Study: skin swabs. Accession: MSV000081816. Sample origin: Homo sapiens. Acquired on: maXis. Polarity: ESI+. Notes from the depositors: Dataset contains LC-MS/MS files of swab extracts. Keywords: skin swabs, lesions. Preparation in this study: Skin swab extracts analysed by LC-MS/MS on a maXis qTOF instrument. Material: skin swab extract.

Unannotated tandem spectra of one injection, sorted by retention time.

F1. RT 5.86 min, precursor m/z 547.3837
- minor, up to 10%: 90.064; 115.076; 192.124; 197.986; 221.133; 228.172; 257.915; 274.252; 276.157; 287.136; 311.125; 319.260; 321.147; 352.140; 363.106; 387.159; 447.244; 452.935; 469.292; 482.274; 488.143; 503.299; 511.354
- intermediate, 10 to 40%: 143.095; 229.122; 243.170
- dominant, over 40%: 228.122; 547.380

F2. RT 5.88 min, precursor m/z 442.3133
- minor, up to 10%: 101.080; 179.144; 186.139; 203.138; 211.937; 217.195; 221.136; 228.124; 240.116; 246.237; 266.196; 267.240; 269.122; 310.098; 363.235; 363.315; 377.287; 400.216; 404.168; 405.298; 414.219; 416.204; 421.200; 423.285; 423.332; 425.323; 440.236
- dominant, over 40%: 442.312

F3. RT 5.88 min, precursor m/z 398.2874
- minor, up to 10%: 94.947; 95.084; 198.067; 201.091; 239.186; 287.998; 296.290; 297.296; 301.181; 337.107; 355.187; 363.187; 365.208; 379.325; 379.444; 380.322; 381.319; 396.225; 396.327
- intermediate, 10 to 40%: 191.140; 357.149
- dominant, over 40%: 398.288

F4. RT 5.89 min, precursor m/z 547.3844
- minor, up to 10%: 131.069; 133.092; 147.102; 177.117; 193.052; 233.053; 273.218; 301.215; 323.198; 342.221; 363.184; 377.234; 393.213; 414.153; 453.969; 513.254; 525.279; 529.348; 544.363; 545.316
- intermediate, 10 to 40%: 210.124; 221.134; 337.164; 341.210; 503.322; 545.361
- dominant, over 40%: 228.120; 547.383

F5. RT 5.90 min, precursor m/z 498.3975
- intermediate, 10 to 40%: 133.084; 177.110; 245.143; 298.927; 379.296; 411.318; 415.183; 483.393; 495.240; 496.557
- dominant, over 40%: 89.057; 149.129; 164.108; 171.081; 187.143; 189.167; 208.098; 221.144; 273.227; 274.236; 313.151; 409.086; 409.316; 413.312; 419.299; 457.215; 481.385; 487.824

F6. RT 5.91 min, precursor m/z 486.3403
- minor, up to 10%: 85.098; 89.058; 117.091; 119.091; 133.083; 161.128; 185.115; 191.104; 191.130; 195.130; 206.125; 261.181; 263.130; 277.096; 280.157; 366.246; 386.194; 410.273; 416.197; 429.365; 434.479; 446.052; 469.284; 484.261; 484.325
- intermediate, 10 to 40%: 177.108; 428.338
- dominant, over 40%: 486.338

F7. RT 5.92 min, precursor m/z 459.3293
- minor, up to 10%: 149.093; 172.122; 185.154; 187.146; 189.161; 191.171; 212.157; 217.103; 261.153; 305.224; 310.236; 313.084; 315.168; 333.064; 367.685; 375.151; 381.249; 423.344; 437.272; 440.278; 441.375; 451.229; 456.365; 457.328; 457.375
- intermediate, 10 to 40%: 133.085; 177.111
- dominant, over 40%: 459.329

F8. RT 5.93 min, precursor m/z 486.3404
- minor, up to 10%: 114.137; 243.101; 273.150; 283.170; 307.076; 328.168; 341.205; 353.223; 383.155; 404.709; 424.183; 430.335; 451.264; 470.305; 484.343
- intermediate, 10 to 40%: 89.059; 133.086; 177.109; 178.118; 199.130; 228.119; 342.186; 365.159; 396.260; 428.340; 436.194; 460.286
- dominant, over 40%: 486.338

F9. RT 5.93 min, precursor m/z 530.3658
- intermediate, 10 to 40%: 89.061; 101.056; 133.085; 149.022; 151.075; 220.138; 226.106; 254.148; 257.201; 288.240; 352.253; 393.225; 394.203; 438.283; 447.206; 456.354; 481.279; 483.263; 500.350; 503.304; 504.312; 511.383; 522.765; 525.235; 527.348; 528.328; 528.351
- dominant, over 40%: 530.368

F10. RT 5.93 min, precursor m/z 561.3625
- intermediate, 10 to 40%: 89.062; 145.104; 157.084; 168.991; 177.109; 197.043; 199.202; 235.152; 289.136; 293.205; 302.285; 319.226; 372.224; 377.179; 399.223; 404.239; 413.080; 472.286; 479.198; 497.913; 500.220; 501.309; 522.296; 545.358; 559.324
- dominant, over 40%: 228.117; 481.365; 561.358

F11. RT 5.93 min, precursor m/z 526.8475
- intermediate, 10 to 40%: 146.093; 186.176; 221.137; 229.215; 232.123; 237.131; 239.154; 253.243; 254.142; 262.143; 265.166; 275.021; 300.207; 319.241; 320.232; 343.219; 370.732; 371.223; 511.335; 524.282; 525.281; 525.327
- dominant, over 40%: 87.084; 89.060; 133.086; 176.118; 270.243; 437.223

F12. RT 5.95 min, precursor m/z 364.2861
- minor, up to 10%: 133.085; 156.080; 163.119; 166.118; 175.154; 179.143; 190.105; 196.127; 204.177; 206.129; 231.213; 258.195; 273.218; 274.229; 318.217; 321.224; 333.194; 346.209; 349.283; 355.192
- intermediate, 10 to 40%: 255.213; 320.229
- dominant, over 40%: 319.227

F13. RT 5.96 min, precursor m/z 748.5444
- minor, up to 10%: 112.052; 117.088; 161.089; 175.154; 193.052; 229.215; 241.233; 274.212; 275.189; 301.224; 320.221; 336.261; 371.161; 399.195; 427.281; 434.237; 555.400; 640.002; 732.465; 732.561; 745.455; 745.532; 746.408
- intermediate, 10 to 40%: 133.086; 177.112; 731.506; 746.463
- dominant, over 40%: 748.540

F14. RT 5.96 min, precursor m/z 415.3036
- minor, up to 10%: 133.082; 135.119; 137.093; 177.114; 195.114; 217.087; 226.097; 227.175; 251.150; 253.186; 281.195; 322.732; 351.231; 364.177; 373.202; 374.163; 377.169; 379.283; 388.302; 392.172; 397.436; 404.255; 412.293; 413.227
- intermediate, 10 to 40%: 413.298
- dominant, over 40%: 415.302

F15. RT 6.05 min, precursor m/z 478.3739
- minor, up to 10%: 450.378
- intermediate, 10 to 40%: 241.236; 434.349
- dominant, over 40%: 240.232; 478.374

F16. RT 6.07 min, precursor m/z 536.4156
- minor, up to 10%: 492.390
- intermediate, 10 to 40%: 255.253; 536.416
- dominant, over 40%: 254.247

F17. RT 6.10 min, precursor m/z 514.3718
- minor, up to 10%: 121.102; 167.106; 169.086; 179.109; 187.143; 189.160; 191.181; 201.162; 209.118; 228.123; 237.191; 247.178; 257.223; 309.217; 339.290; 393.318; 403.237; 411.326; 425.358; 439.327; 455.770; 457.332; 495.226; 499.345; 512.357
- intermediate, 10 to 40%: 261.128; 471.347
- dominant, over 40%: 514.371

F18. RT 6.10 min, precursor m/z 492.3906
- minor, up to 10%: 365.333; 373.207; 419.181; 490.355
- intermediate, 10 to 40%: 255.250; 448.361; 492.390
- dominant, over 40%: 254.247

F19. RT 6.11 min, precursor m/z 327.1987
- minor, up to 10%: 139.989; 140.999; 141.980; 167.015; 171.012; 174.006; 175.177; 181.016; 185.028; 185.130; 204.108; 207.135; 243.171; 255.132; 257.150; 267.266; 268.128; 285.276; 286.289; 299.171; 307.299; 309.190; 325.218
- intermediate, 10 to 40%: 213.054; 287.149
- dominant, over 40%: 327.199

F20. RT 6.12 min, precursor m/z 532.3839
- minor, up to 10%: 90.064; 117.089; 184.103; 403.260; 470.316; 499.354; 522.638
- intermediate, 10 to 40%: 137.049; 177.091; 189.148; 193.124; 247.168; 261.184; 341.098; 383.278; 385.283; 408.375; 409.372; 425.342; 457.333; 471.346; 481.227; 511.333; 513.325; 515.354; 516.364
- dominant, over 40%: 493.327; 532.381

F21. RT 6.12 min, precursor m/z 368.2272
- minor, up to 10%: 159.133; 177.092; 191.153; 199.044; 220.115; 289.156; 293.091; 309.204; 329.206; 346.215; 349.222
- intermediate, 10 to 40%: 131.083; 177.115; 328.198; 345.212; 366.373; 368.231
- dominant, over 40%: 327.201

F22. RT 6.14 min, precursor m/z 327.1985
- intermediate, 10 to 40%: 76.036; 90.900; 95.085; 111.078; 131.080; 143.074; 159.116; 178.028; 203.164; 283.177; 285.142; 285.272; 292.291; 293.222; 309.181
- dominant, over 40%: 91.056; 327.198

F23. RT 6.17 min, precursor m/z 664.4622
- minor, up to 10%: 89.059; 121.063; 133.088; 165.107; 177.114; 187.140; 233.186; 234.188; 277.216; 278.215; 325.216; 339.163; 341.215; 349.181; 363.320; 369.169; 371.160; 464.358; 491.299; 516.392; 553.823; 558.323; 616.360; 622.027; 647.449; 648.422
- intermediate, 10 to 40%: 343.229
- dominant, over 40%: 664.462

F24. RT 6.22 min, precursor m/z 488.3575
- minor, up to 10%: 177.113; 239.147; 365.149; 409.346; 471.328; 488.362
- intermediate, 10 to 40%: 133.086; 408.339
- dominant, over 40%: 407.337

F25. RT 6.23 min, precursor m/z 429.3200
- minor, up to 10%: 83.083; 115.111; 122.101; 133.084; 141.162; 147.117; 149.129; 159.118; 169.024; 175.076; 226.072; 246.238; 255.206; 256.210; 259.218; 277.180; 313.196; 315.180; 335.201; 356.193; 379.305; 388.006; 389.145; 395.068; 395.288; 403.150; 421.250
- dominant, over 40%: 429.319

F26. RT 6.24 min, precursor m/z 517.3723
- minor, up to 10%: 89.061; 121.063; 133.090; 134.847; 177.111; 189.043; 189.153; 214.081; 228.211; 238.096; 276.154; 298.147; 333.218; 345.204; 355.242; 377.203; 462.256; 477.211; 477.317; 477.937; 479.312; 480.747; 495.189; 499.544; 508.825; 515.351
- intermediate, 10 to 40%: 227.198
- dominant, over 40%: 517.372

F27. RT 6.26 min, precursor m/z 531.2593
- minor, up to 10%: 89.062; 133.087; 177.111; 283.175; 453.370; 529.310; 529.332
- intermediate, 10 to 40%: 452.368
- dominant, over 40%: 451.361; 531.256

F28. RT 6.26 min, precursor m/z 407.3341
- intermediate, 10 to 40%: 89.061; 95.080; 131.107; 134.088; 147.105; 149.132; 161.122; 178.118; 189.150; 197.119; 199.096; 205.148; 227.141; 228.286; 230.203; 255.201; 269.098; 331.287; 358.166; 363.307; 365.162; 387.151; 405.213
- dominant, over 40%: 133.086; 177.108; 227.201; 405.253; 407.337

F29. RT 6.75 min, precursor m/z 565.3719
- minor, up to 10%: 89.065; 129.095; 133.085; 141.090; 148.102; 177.115; 191.125; 215.198; 229.220; 240.236; 251.195; 260.158; 264.157; 273.241; 274.240; 281.197; 373.190; 425.213; 465.247; 475.312; 487.353; 507.279; 508.578; 562.386; 563.372; 563.866
- intermediate, 10 to 40%: 562.876
- dominant, over 40%: 565.371

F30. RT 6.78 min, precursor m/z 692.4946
- minor, up to 10%: 131.070; 147.099; 160.139; 176.100; 216.203; 261.215; 390.244; 393.251; 448.778
- intermediate, 10 to 40%: 133.086; 209.119; 250.169; 267.172; 275.053; 305.259; 427.219; 451.248; 469.347; 470.835; 534.268; 535.322; 614.487; 633.469; 657.390; 675.477; 676.465; 689.475
- dominant, over 40%: 692.495

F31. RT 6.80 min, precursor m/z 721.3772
- minor, up to 10%: 89.060; 133.086; 165.094; 203.144; 227.159; 259.227; 311.203; 342.297; 345.158; 351.252; 353.225; 401.265; 424.331; 473.293; 601.429; 602.441; 620.474; 636.327; 641.482; 642.495; 683.380; 696.341; 705.524; 717.550; 719.113; 719.485; 719.786
- dominant, over 40%: 721.380

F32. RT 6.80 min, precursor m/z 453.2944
- minor, up to 10%: 85.092; 103.078; 135.092; 155.103; 177.109; 209.121; 221.150; 222.141; 238.132; 245.189; 253.128; 283.171; 291.166; 303.143; 310.840; 321.077; 329.193; 335.193; 397.977
- intermediate, 10 to 40%: 89.059; 109.105; 133.088; 159.126; 315.172; 351.201; 437.342
- dominant, over 40%: 351.704; 453.294

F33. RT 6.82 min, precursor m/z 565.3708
- minor, up to 10%: 101.062; 103.074; 105.087; 129.132; 131.112; 133.086; 159.137; 172.015; 177.114; 199.093; 205.144; 212.140; 229.217; 236.086; 237.167; 256.161; 263.181; 281.073; 301.216; 307.210; 363.307; 397.774; 427.207; 451.355; 563.369
- intermediate, 10 to 40%: 562.374; 562.873
- dominant, over 40%: 565.371

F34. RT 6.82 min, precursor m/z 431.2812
- minor, up to 10%: 101.092; 115.075; 125.135; 139.111; 200.130; 221.135; 277.103; 312.304
- intermediate, 10 to 40%: 89.058; 96.092; 105.073; 133.085; 166.095; 217.001; 232.131; 254.139; 265.161; 274.123; 311.293; 329.687; 349.181; 359.181; 371.188; 395.326; 428.801; 429.226; 429.315
- dominant, over 40%: 431.279

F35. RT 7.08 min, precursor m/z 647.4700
- minor, up to 10%: 133.086; 147.075; 147.096; 171.179; 191.132; 193.049; 217.009; 219.155; 244.163; 245.044; 259.231; 317.227; 324.289; 326.288; 343.220; 434.243; 439.279; 516.259; 586.006; 589.442; 606.980; 608.302; 612.224; 644.447; 644.522; 645.445; 645.517
- dominant, over 40%: 647.471

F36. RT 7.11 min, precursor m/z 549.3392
- minor, up to 10%: 133.021; 144.079; 155.065; 162.063; 173.115; 175.098; 177.127; 185.190; 189.152; 203.127; 227.200; 228.119; 229.220; 239.146; 242.166; 285.136; 307.924; 347.163; 385.694; 415.265; 471.374; 528.486; 545.876; 546.866
- intermediate, 10 to 40%: 89.060; 546.374
- dominant, over 40%: 547.364; 549.345

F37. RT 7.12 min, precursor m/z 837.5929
- minor, up to 10%: 127.146; 177.116; 333.285; 375.161; 441.219; 447.207; 451.260; 455.344; 457.349; 473.079; 482.373; 493.300; 520.304; 537.283; 555.271; 566.355; 569.380; 578.347; 607.994; 643.438; 719.933; 738.427; 828.496; 833.629; 834.596; 835.542; 835.596
- dominant, over 40%: 837.591

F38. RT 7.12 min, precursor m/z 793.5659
- minor, up to 10%: 89.061; 103.078; 131.066; 175.111; 179.150; 189.127; 193.058; 234.047; 244.988; 273.246; 281.246; 351.945; 374.221; 397.186; 430.805; 458.357; 559.288; 592.362; 603.310; 725.372; 737.637; 789.600; 790.427; 790.526; 790.617; 791.511; 791.619
- dominant, over 40%: 793.565

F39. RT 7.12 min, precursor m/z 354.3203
- minor, up to 10%: 114.090; 129.074; 229.192; 245.235; 311.277; 314.247; 314.302; 332.287; 352.332
- intermediate, 10 to 40%: 99.075; 111.062; 113.077; 168.120; 185.085; 223.133; 226.216; 284.265; 295.284; 313.288; 331.272; 332.320; 338.348
- dominant, over 40%: 331.303; 354.316

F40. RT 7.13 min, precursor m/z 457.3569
- dominant, over 40%: 89.060; 92.054; 121.098; 127.114; 137.065; 139.073; 147.117; 149.131; 175.148; 177.108; 193.144; 201.161; 203.144; 203.175; 219.175; 267.217; 279.188; 298.258; 299.005; 307.189; 322.193; 351.197; 353.295; 365.255; 411.364; 439.362; 443.294; 455.298

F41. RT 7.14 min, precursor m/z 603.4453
- minor, up to 10%: 89.060; 177.111; 191.127; 195.059; 221.160; 226.128; 229.149; 237.065; 239.084; 331.213; 338.300; 356.165; 386.750; 407.322; 435.308; 454.273; 479.396; 480.444; 483.362; 483.917; 484.389; 523.356; 523.435; 524.361; 572.822; 596.751; 600.850
- dominant, over 40%: 603.444

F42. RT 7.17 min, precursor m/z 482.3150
- minor, up to 10%: 81.072; 89.057; 121.084; 127.154; 131.101; 133.085; 145.084; 147.102; 173.097; 178.115; 188.106; 189.126; 219.169; 240.155; 263.185; 283.168; 297.078; 297.190; 298.677; 315.234; 437.240; 463.301; 471.345; 471.826; 471.872; 480.325; 480.361
- dominant, over 40%: 482.315

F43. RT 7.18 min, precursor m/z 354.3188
- minor, up to 10%: 139.109; 173.085; 262.229; 295.275; 311.988; 333.072; 333.319; 352.357
- intermediate, 10 to 40%: 85.046; 111.067; 113.084; 114.075; 117.076; 163.088; 224.878; 241.184; 256.125; 307.206; 307.225; 311.153; 313.293; 332.305; 333.292; 335.274; 336.314; 349.215
- dominant, over 40%: 331.304; 354.317

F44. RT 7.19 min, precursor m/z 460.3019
- minor, up to 10%: 81.071; 103.083; 107.085; 127.147; 133.088; 145.080; 168.141; 185.134; 188.100; 191.125; 210.110; 232.182; 252.172; 311.189; 330.233; 375.195; 383.340; 450.830
- intermediate, 10 to 40%: 89.061; 103.098; 109.099; 147.100; 171.171; 205.130; 449.308; 457.356; 458.366
- dominant, over 40%: 460.302

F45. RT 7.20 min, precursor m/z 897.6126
- minor, up to 10%: 159.085; 177.106; 189.107; 315.017; 358.287; 427.338; 473.307; 565.295; 589.780; 624.343; 635.286; 669.417; 713.384; 717.242; 721.530; 722.492; 779.400; 808.004; 815.338; 815.417; 841.532; 858.053; 893.632; 893.700; 894.664; 895.396
- intermediate, 10 to 40%: 895.627
- dominant, over 40%: 897.617

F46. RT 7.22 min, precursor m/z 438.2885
- intermediate, 10 to 40%: 89.056; 160.126; 194.076; 195.177; 286.044; 308.147; 375.708; 397.259; 400.330; 410.667; 413.266; 417.353; 436.320
- dominant, over 40%: 133.096; 149.130; 179.112; 203.029; 229.169; 241.213; 265.178; 289.225; 294.178; 351.177; 377.218; 418.344; 427.780; 435.796; 436.128

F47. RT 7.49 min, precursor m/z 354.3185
- minor, up to 10%: 89.041; 98.103; 101.043; 117.096; 121.071; 125.133; 141.107; 158.101; 205.158; 216.939; 228.126; 229.205; 254.230; 270.885; 302.299; 314.289; 319.235; 335.195; 337.314; 338.105
- intermediate, 10 to 40%: 97.048; 99.062; 295.281; 313.297; 332.308; 336.302
- dominant, over 40%: 331.301; 354.320

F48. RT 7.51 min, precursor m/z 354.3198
- minor, up to 10%: 77.003; 78.003; 89.044; 99.064; 102.037; 114.079; 127.090; 129.072; 135.084; 139.173; 141.111; 149.128; 167.105; 167.126; 181.951; 228.123; 267.241; 314.280; 329.331; 335.256; 336.301; 349.306; 350.312
- intermediate, 10 to 40%: 295.278; 313.296; 332.312
- dominant, over 40%: 331.306; 354.318

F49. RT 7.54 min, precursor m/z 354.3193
- minor, up to 10%: 89.042; 95.016; 97.103; 109.100; 111.116; 117.075; 127.095; 131.092; 135.070; 225.127; 285.262; 286.259; 294.148; 307.210; 313.325; 314.317; 315.296; 331.348; 333.305; 335.294; 336.297; 349.314; 352.370
- intermediate, 10 to 40%: 295.284; 313.294; 332.313
- dominant, over 40%: 331.302; 354.318

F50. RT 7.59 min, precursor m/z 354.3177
- minor, up to 10%: 104.057; 129.074; 229.085; 277.218; 311.279; 314.292; 331.688; 332.264; 333.296; 333.351
- intermediate, 10 to 40%: 99.059; 113.078; 151.146; 239.127; 294.262; 295.285; 313.301; 315.281; 332.310; 352.361
- dominant, over 40%: 331.303; 354.318

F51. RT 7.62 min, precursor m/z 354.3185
- minor, up to 10%: 95.084; 103.058; 111.079; 117.082; 130.077; 131.089; 140.087; 155.124; 216.917; 223.190; 257.224; 262.050; 295.147; 295.281; 296.286; 314.201; 314.288; 320.015; 329.287; 333.301; 352.364
- intermediate, 10 to 40%: 97.100; 99.064; 113.079; 332.313
- dominant, over 40%: 313.291; 331.304; 354.320
